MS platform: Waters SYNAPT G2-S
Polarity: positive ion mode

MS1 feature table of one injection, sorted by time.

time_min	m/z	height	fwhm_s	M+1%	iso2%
5.34	177.112	8.0e2	53	-	-
5.34	283.175	7.0e2	70	-	-
5.43	221.059	6.6e3	12	-	-
5.43	564.267	5.7e3	26	25	-
5.43	608.239	4.6e3	26	-	-
5.43	211.108	3.7e3	21	-	-
5.43	381.251	3.5e3	12	-	-
5.43	688.342	3.2e3	21	41	-
5.43	106.050	2.8e3	26	-	-
5.43	751.230	2.6e3	92	-	-
5.43	193.098	2.5e3	21	-	-
5.43	464.262	2.5e3	38	-	-
5.43	151.087	1.9e3	29	-	-
5.43	229.119	1.2e3	33	-	-
5.43	293.224	1.1e3	55	-	-
5.43	346.310	1.1e3	305	-	-
5.43	184.181	1.1e3	88	-	-
5.43	459.279	1.0e3	62	-	-
5.43	112.051	7.2e2	17	-	-
5.49	166.134	5.0e3	26	-	-
5.49	528.271	4.5e3	21	-	-
5.49	584.238	4.4e3	26	-	-
5.49	230.248	3.6e3	105	-	-
5.49	664.343	3.2e3	24	-	-
5.49	568.262	2.6e3	17	-	-
5.49	644.376	2.4e3	24	-	-
5.49	393.158	2.3e3	29	-	-
5.49	441.240	2.2e3	26	-	-
5.49	836.232	2.0e3	84	56	-
5.49	642.360	1.8e3	16	-	-
5.49	212.237	1.2e3	310	-	-
5.49	416.297	1.2e3	29	-	-
5.49	170.166	1.1e3	55	-	-
5.49	237.196	9.7e2	50	-	-
5.49	683.255	8.0e2	16	-	-
5.49	521.271	6.9e2	24	-	-
5.55	227.140	5.0e3	29	-	-
5.55	266.234	3.0e3	26	-	-
5.55	314.092	2.8e3	26	-	-
5.55	318.226	2.1e3	21	-	-
5.55	343.295	2.0e3	88	-	-
5.55	135.092	1.4e3	21	-	-
5.55	139.124	1.2e3	79	-	-
5.55	402.358	1.0e3	117	-	-
5.55	305.159	9.4e2	21	-	-
5.55	461.254	8.1e2	50	-	-
5.55	209.201	7.8e2	46	-	-
5.63	616.345	5.0e3	17	35	-
5.63	421.271	3.8e3	33	-	-
5.63	544.266	3.1e3	21	-	-
5.63	685.390	2.7e3	13	-	-
5.63	287.237	2.6e3	38	-	-
5.63	627.292	2.5e3	21	-	-
5.63	323.197	1.9e3	84	32	-
5.63	601.333	1.4e3	24	-	-
5.63	520.266	1.2e3	21	-	-
5.63	285.334	1.1e3	150	-	-
5.63	779.146	9.0e2	41	-	-
5.69	677.245	5.8e3	24	27	-
5.69	173.093	4.6e3	17	-	-
5.69	681.239	3.6e3	17	-	-
5.69	125.108	3.4e3	22	-	-
5.69	363.289	3.1e3	29	-	-
5.69	155.011	2.9e3	29	-	-
5.69	374.253	2.7e3	21	-	-
5.69	317.063	2.4e3	29	-	-
5.69	298.177	2.3e3	21	-	-
5.69	637.270	2.3e3	38	61	-
5.69	429.321	2.2e3	24	-	-
5.69	322.212	1.8e3	88	-	-
5.69	522.280	1.6e3	26	-	-
5.69	406.378	1.4e3	38	-	-
5.69	182.191	1.2e3	87	-	-
5.69	166.087	1.1e3	24	-	-
5.69	184.170	1.1e3	67	-	-
5.69	633.355	1.1e3	17	-	-
5.69	763.216	1.0e3	41	-	-
5.69	698.218	9.6e2	17	-	-
5.69	111.092	9.5e2	84	-	-
5.69	203.180	7.7e2	50	-	-
5.69	171.116	6.8e2	29	-	-
5.69	153.139	6.7e2	38	-	-
5.69	353.248	6.3e2	50	-	-
5.77	637.276	4.2e3	21	34	-
5.77	309.217	2.3e3	72	-	-
5.77	601.273	1.9e3	22	-	-
5.77	264.218	1.4e3	17	-	-
5.83	187.145	5.1e3	21	-	-
5.83	102.092	4.8e3	17	-	-
5.83	120.081	3.7e3	24	-	-
5.83	166.033	3.0e3	16	-	-
5.83	271.075	2.7e3	16	-	-
5.83	327.289	2.2e3	29	-	-
5.83	393.239	1.6e3	38	-	-
5.83	348.326	1.2e3	228	-	-
5.83	368.424	1.1e3	213	-	-
5.83	139.087	1.1e3	20	-	-
5.83	198.160	1.1e3	24	-	-
5.83	459.475	9.8e2	146	-	-
5.83	161.107	9.5e2	17	-	-
5.83	369.384	9.0e2	74	-	-
5.83	402.284	8.7e2	45	-	-
5.83	149.060	7.8e2	17	-	-
5.83	487.505	6.7e2	75	-	-
5.83	280.192	6.1e2	58	-	-
5.91	595.284	5.5e3	16	49	-
5.91	337.273	4.1e3	24	-	-
5.91	125.071	4.0e3	20	-	-
5.91	295.074	3.6e3	21	-	-
5.91	199.108	3.1e3	16	-	-
5.91	181.097	2.9e3	16	-	-
5.91	137.072	2.7e3	24	-	-
5.91	649.211	2.2e3	16	-	-
5.91	561.281	2.0e3	29	-	-
5.91	225.069	1.8e3	16	-	-
5.91	304.175	1.2e3	25	-	-
5.91	331.207	8.3e2	38	-	-
5.91	311.204	6.7e2	29	-	-
5.91	670.337	6.4e2	21	-	-
5.97	633.240	2.4e3	24	-	-
5.97	414.152	1.9e3	25	-	-
5.97	560.269	1.3e3	21	-	-
5.97	170.130	1.1e3	45	-	-
5.97	109.076	1.0e3	42	-	-
5.97	112.896	9.8e2	74	-	-
5.97	176.128	8.7e2	66	-	-
5.97	388.394	8.1e2	45	-	-
5.97	310.220	7.7e2	42	-	-
5.97	273.167	7.6e2	62	-	-
5.97	256.964	6.9e2	24	-	-
5.97	195.185	6.8e2	41	-	-
6.03	249.134	6.0e3	91	-	-
6.03	164.057	5.7e3	16	-	-
6.03	258.279	2.7e3	105	-	-
6.03	217.104	1.3e3	50	-	-
6.03	277.105	1.0e3	80	-	-
6.03	598.338	7.7e2	24	-	-
6.03	144.102	6.8e2	25	-	-
6.03	140.003	5.3e2	20	-	-
6.11	246.123	3.7e3	17	-	-
6.11	266.138	3.6e3	20	-	-
6.11	221.060	3.3e3	12	-	-
6.11	123.056	3.2e3	20	-	-
6.11	460.250	2.3e3	33	-	-
6.11	358.169	2.2e3	20	-	-
6.11	365.157	1.5e3	121	-	-
6.11	209.172	1.5e3	42	-	-
6.11	321.131	1.4e3	111	-	-
6.11	752.231	1.4e3	83	-	-
6.11	194.118	1.0e3	53	-	-
6.11	762.208	9.1e2	33	-	-
6.11	233.078	6.9e2	54	-	-
6.11	577.366	6.3e2	24	-	-
6.17	141.067	4.5e3	17	-	-
6.17	420.134	4.1e3	20	-	-
6.17	385.273	4.1e3	20	28	-
6.17	231.086	2.3e3	29	-	-
6.17	402.159	2.3e3	20	-	-
6.17	440.114	1.8e3	17	-	-
6.17	441.215	1.7e3	24	-	-
6.17	129.055	1.6e3	29	-	-
6.17	224.129	1.1e3	87	-	-
6.25	528.270	5.8e3	17	-	-
6.25	152.057	5.2e3	17	-	-
6.25	552.271	5.1e3	17	-	-
6.25	584.236	4.9e3	17	-	-
6.25	608.236	4.7e3	22	24	-
6.25	564.270	3.8e3	17	-	-
6.25	227.186	3.7e3	22	-	-
6.25	592.264	3.7e3	29	-	-
6.25	568.262	3.4e3	17	-	-
6.25	106.050	3.2e3	17	-	-
6.25	441.238	2.3e3	20	-	-
6.25	180.150	1.6e3	34	-	-
6.25	779.148	9.0e2	37	-	-
6.25	432.294	6.6e2	20	-	-
6.31	269.226	6.1e3	17	-	-
6.31	645.297	4.3e3	17	-	-
6.31	635.135	3.9e3	16	-	-
6.31	177.000	3.6e3	20	-	-
6.31	681.240	3.3e3	17	-	-
6.31	287.237	2.9e3	17	-	-
6.31	697.213	2.5e3	20	-	-
6.31	421.271	2.5e3	17	-	-
6.31	317.062	2.0e3	33	-	-
6.31	135.067	1.9e3	16	-	-
6.31	335.072	1.9e3	34	-	-
6.31	524.296	1.5e3	13	-	-
6.31	322.054	1.4e3	17	-	-
6.31	627.291	1.2e3	17	-	-
6.31	217.099	9.8e2	17	-	-
6.31	629.311	9.8e2	63	-	-
6.31	781.150	5.1e2	37	-	-
6.39	581.309	5.8e3	16	28	-
6.39	235.014	4.6e3	20	-	-
6.39	313.052	3.9e3	25	-	-
6.39	563.297	3.8e3	25	-	-
6.39	244.154	3.2e3	25	-	-
6.39	498.284	3.1e3	29	-	-
6.39	327.140	3.0e3	20	-	-
6.39	337.275	3.0e3	16	-	-
6.39	677.245	2.5e3	34	-	-
6.39	637.272	2.5e3	16	-	-
6.39	579.292	2.0e3	37	-	-
6.39	367.055	1.8e3	20	-	-
6.39	661.281	1.4e3	29	-	-
6.39	705.127	8.5e2	37	-	-
6.45	412.284	4.9e3	17	35	-
6.45	430.294	2.2e3	21	-	-
6.45	504.270	1.8e3	20	-	-
6.45	219.036	1.7e3	29	-	-
6.45	682.389	1.6e3	20	34	-
6.45	127.124	1.3e3	29	-	-
6.45	229.201	5.1e2	37	-	-
6.51	301.093	3.5e3	16	-	-
6.51	578.334	2.2e3	21	-	-
6.51	622.363	2.2e3	24	-	-
6.51	599.267	2.2e3	21	-	-
6.51	301.118	2.1e3	25	-	-
6.51	666.389	2.1e3	21	-	-
6.51	687.318	1.9e3	29	-	-
6.51	534.308	1.9e3	24	-	-
6.51	309.219	1.9e3	37	-	-
6.51	290.195	1.9e3	16	-	-
6.51	710.416	1.8e3	25	-	-
6.51	731.343	1.8e3	21	-	-
6.51	775.372	1.6e3	24	-	-
6.51	754.441	1.5e3	12	-	-
6.51	595.288	1.4e3	29	-	-
6.51	458.342	1.2e3	16	-	-
6.60	229.155	3.1e3	25	-	-
6.60	721.506	3.0e3	29	-	-
6.60	555.241	2.9e3	24	-	-
6.60	511.213	2.8e3	17	-	-
6.60	354.184	2.0e3	17	-	-
6.60	398.173	1.5e3	33	-	-
6.60	819.396	1.4e3	34	-	-
6.60	116.071	1.4e3	24	-	-
6.60	179.118	8.6e2	17	-	-
6.60	241.236	8.1e2	17	-	-
6.60	541.257	7.7e2	62	-	-
6.60	371.227	7.5e2	58	-	-
6.60	415.252	6.5e2	55	-	-
6.60	349.184	6.2e2	41	-	-
6.66	554.254	6.2e3	25	-	-
6.66	204.034	4.7e3	17	-	-
6.66	241.998	4.7e3	17	-	-
6.66	423.162	4.7e3	17	-	-
6.66	467.188	4.6e3	17	-	-
6.66	639.194	3.0e3	12	-	-
6.66	625.362	2.5e3	13	-	-
6.66	663.450	2.4e3	25	-	-
6.66	641.192	2.0e3	12	-	-
6.66	751.230	1.5e3	24	48	-
6.66	429.237	1.1e3	22	-	-
6.66	138.092	4.8e2	33	-	-
6.74	558.224	6.4e3	17	-	-
6.74	379.136	5.9e3	17	-	-
6.74	574.198	5.2e3	12	-	-
6.74	191.085	5.1e3	13	-	-
6.74	520.267	4.5e3	22	-	-
6.74	335.110	4.4e3	22	-	-
6.74	264.054	3.9e3	17	-	-
6.74	694.146	3.9e3	12	-	-
6.74	210.050	3.7e3	17	-	-
6.74	149.060	3.3e3	17	-	-
6.74	226.024	3.1e3	17	-	-
6.74	230.096	2.1e3	29	-	-
6.74	162.041	2.1e3	17	-	-
6.74	126.026	1.3e3	25	-	-
6.74	222.170	1.1e3	58	-	-
6.74	127.033	6.8e2	17	-	-
6.74	286.036	4.6e2	17	-	-
6.80	201.049	1.5e3	17	-	-
6.88	143.074	6.3e3	12	-	-
6.88	142.066	5.6e3	16	-	-
6.88	281.009	4.7e3	17	-	-
6.88	265.035	4.4e3	12	-	-
6.88	130.066	3.6e3	16	-	-
6.88	115.054	3.5e3	12	-	-
6.88	249.062	3.1e3	17	-	-
6.88	117.057	3.0e3	12	-	-
6.88	158.084	8.4e2	21	-	-
6.88	388.393	6.3e2	90	-	-
6.94	267.044	7.8e2	21	-	-
7.00	332.207	6.4e3	16	-	-
7.00	251.009	4.1e3	12	-	-
7.00	361.061	3.8e3	24	-	-
7.00	317.093	3.4e3	21	-	-
7.00	212.979	3.3e3	12	-	-
7.00	248.150	3.3e3	17	-	-
7.00	243.044	3.2e3	17	-	-
7.00	235.031	2.3e3	12	-	-
7.00	317.072	2.0e3	24	-	-
7.00	275.109	1.9e3	21	-	-
7.00	177.000	1.8e3	21	-	-
7.00	190.989	1.6e3	12	-	-
7.00	638.192	1.4e3	29	-	-
7.00	409.183	1.3e3	111	-	-
7.00	203.176	1.3e3	29	-	-
7.00	483.219	7.6e2	55	-	-
7.00	330.201	6.1e2	21	-	-
7.08	301.143	6.6e3	13	-	-
7.08	268.163	5.7e3	21	-	-
7.08	214.092	4.6e3	17	-	-
7.08	228.171	4.6e3	17	-	-
7.08	169.097	4.4e3	25	-	-
7.08	534.295	3.7e3	12	28	-
7.08	237.135	3.4e3	21	-	-
7.08	308.218	3.4e3	21	-	-
7.08	381.251	3.2e3	17	-	-
7.08	239.113	3.1e3	17	-	-
7.08	381.177	3.0e3	17	-	-
7.08	117.103	2.4e3	17	-	-
7.08	323.126	2.4e3	25	-	-
7.08	823.350	2.3e3	16	46	-
7.08	612.365	2.0e3	29	38	-
7.08	219.124	2.0e3	17	-	-
7.08	209.090	1.8e3	21	-	-
7.08	285.166	1.7e3	22	-	-
7.08	436.129	1.6e3	17	-	-
7.08	204.113	1.6e3	25	-	-
7.08	298.187	1.5e3	29	-	-
7.08	252.171	1.5e3	41	-	-
7.08	497.343	1.5e3	25	-	-
7.08	558.295	1.4e3	21	-	-
7.08	453.209	1.3e3	109	-	-
7.08	190.144	1.3e3	29	-	-
7.08	225.063	1.2e3	17	-	-
7.08	201.161	1.2e3	17	-	-
7.08	562.327	1.2e3	21	-	-
7.08	796.524	1.1e3	21	-	-
7.08	290.207	8.9e2	29	-	-
7.08	171.114	7.1e2	25	-	-
7.08	149.024	7.1e2	51	-	-
7.08	615.400	6.8e2	29	-	-
7.08	541.263	6.7e2	44	-	-
7.08	170.049	6.4e2	37	-	-
7.08	143.118	6.2e2	25	-	-
7.08	140.002	6.0e2	33	-	-
7.08	527.245	5.8e2	86	-	-
7.08	817.654	5.1e2	21	-	-
7.14	203.103	6.1e3	12	-	-
7.14	226.068	6.0e3	13	-	-
7.14	109.076	5.5e3	17	-	-
7.14	374.149	5.1e3	17	-	-
7.14	186.096	5.0e3	17	-	-
7.14	181.098	4.9e3	24	-	-
7.14	134.118	4.8e3	25	-	-
7.14	186.076	4.4e3	12	-	-
7.14	126.056	3.5e3	17	-	-
7.14	137.071	3.0e3	21	-	-
7.14	129.139	3.0e3	21	-	-
7.14	112.113	2.9e3	33	-	-
7.14	176.129	2.6e3	22	-	-
7.14	168.066	2.2e3	21	-	-
7.14	663.452	2.1e3	22	-	-
7.14	806.568	1.9e3	25	-	-
7.14	524.371	1.7e3	25	-	-
7.14	171.149	1.5e3	21	-	-
7.14	568.339	1.3e3	42	-	-
7.14	497.233	1.3e3	24	-	-
7.14	102.092	1.0e3	21	-	-
7.14	213.124	9.7e2	46	-	-
7.14	439.194	7.9e2	73	-	-
7.14	111.092	7.4e2	17	-	-
7.14	544.341	7.1e2	46	-	-
7.14	195.113	6.9e2	63	-	-
7.14	395.168	6.8e2	50	-	-
7.14	227.223	6.6e2	46	-	-
7.14	503.106	5.9e2	58	-	-
7.22	301.216	3.7e3	22	-	-
7.22	178.144	2.7e3	29	-	-
7.22	348.089	1.5e3	17	-	-
7.22	183.113	1.5e3	20	-	-
7.22	112.897	1.3e3	32	-	-
7.22	252.051	1.0e3	24	-	-
7.22	585.288	1.0e3	53	-	-
7.22	154.085	9.8e2	20	-	-
7.22	245.233	7.2e2	41	-	-
7.22	608.385	5.9e2	41	-	-
7.28	461.253	2.8e3	12	-	-
7.28	462.260	1.9e3	24	-	-
7.28	429.087	8.1e2	12	-	-
7.28	459.473	6.2e2	45	-	-
7.36	237.054	6.1e3	12	-	-
7.36	174.039	5.1e3	12	-	-
7.36	223.107	2.6e3	12	-	-
7.36	136.076	5.5e2	20	-	-
7.42	159.065	2.2e3	17	-	-
7.42	200.128	1.0e3	12	-	-
7.48	171.077	4.0e3	25	-	-
7.48	141.067	2.2e3	24	-	-
7.48	114.054	8.7e2	24	-	-
7.48	758.560	8.0e2	61	-	-
7.48	112.076	3.9e2	37	-	-
7.48	375.360	3.6e2	32	-	-
7.56	133.032	4.0e3	25	-	-
7.56	238.093	2.6e3	13	-	-
7.56	220.082	1.6e3	13	-	-
